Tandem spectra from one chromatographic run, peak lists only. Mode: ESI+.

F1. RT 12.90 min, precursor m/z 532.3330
168.117 33
235.168 37
277.185 81
298.039 35
346.168 60
389.210 35
407.320 37
432.897 39
434.305 100
442.413 35
491.326 39
492.332 53
507.289 35
522.397 58

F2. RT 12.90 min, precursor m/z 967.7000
465.297 1
481.163 1
541.389 2
585.371 2
609.591 2
640.125 2
644.423 2
730.763 1
736.465 1
925.117 1
926.749 2
929.234 1
953.493 1
967.693 100

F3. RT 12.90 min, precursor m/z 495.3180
89.062 33
89.066 100
95.089 25
216.994 65
245.191 36
249.245 34
313.101 80
375.012 39
398.158 34
400.691 71
409.304 35
412.304 28
415.333 28
478.422 28

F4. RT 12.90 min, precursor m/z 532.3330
81.073 56
85.067 62
161.028 54
196.166 82
196.182 79
219.044 59
314.212 74
329.209 69
359.245 67
431.003 62
467.420 77
487.434 95
511.940 79
529.887 100

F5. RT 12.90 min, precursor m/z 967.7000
117.094 2
419.258 1
555.400 3
601.389 3
630.916 1
660.091 1
667.391 3
676.955 1
723.391 1
794.540 2
836.436 3
881.918 1
908.143 5
967.694 100

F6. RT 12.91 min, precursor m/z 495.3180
133.081 58
164.157 50
206.049 29
259.024 29
283.171 68
316.142 44
335.026 38
335.124 30
336.110 41
381.295 35
396.334 100
414.328 32
422.083 30
455.374 74

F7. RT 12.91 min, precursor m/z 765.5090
164.010 1
247.821 1
490.263 1
551.250 1
618.904 1
674.375 1
708.508 1
738.469 1
765.515 100

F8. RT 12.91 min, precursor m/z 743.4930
155.183 1
290.130 1
307.228 1
356.192 2
425.844 2
458.029 1
555.370 1
568.544 1
603.523 1
603.540 4
671.308 2
726.598 1
736.906 2
743.501 100

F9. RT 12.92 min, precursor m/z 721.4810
116.120 1
161.113 1
362.194 1
372.932 2
400.950 1
533.393 1
603.203 1
658.157 1
671.948 1
675.448 1
695.446 1
699.460 1
708.227 1
721.490 100

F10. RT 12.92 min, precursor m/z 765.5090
61.074 1
233.170 1
357.102 1
413.969 1
487.401 1
552.534 1
577.537 1
598.346 1
622.351 1
627.478 1
701.455 1
708.174 1
763.111 1
765.515 100

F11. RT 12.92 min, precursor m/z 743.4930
117.085 1
117.093 2
227.118 2
367.215 1
397.213 1
475.908 1
564.776 1
603.551 2
611.411 1
631.439 1
701.438 1
715.434 2
737.500 1
743.502 100

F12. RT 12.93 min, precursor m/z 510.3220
97.101 50
109.107 77
184.181 41
257.080 38
258.109 100
290.151 36
290.349 41
322.220 41
351.301 47
368.256 36
368.306 45
399.921 48
425.220 41
470.399 39

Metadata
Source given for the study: cover crops
Preparation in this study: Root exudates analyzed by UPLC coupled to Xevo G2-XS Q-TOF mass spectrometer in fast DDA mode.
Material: root exudate
Study: CoverCrop RootExudates LCMS/MS DDA
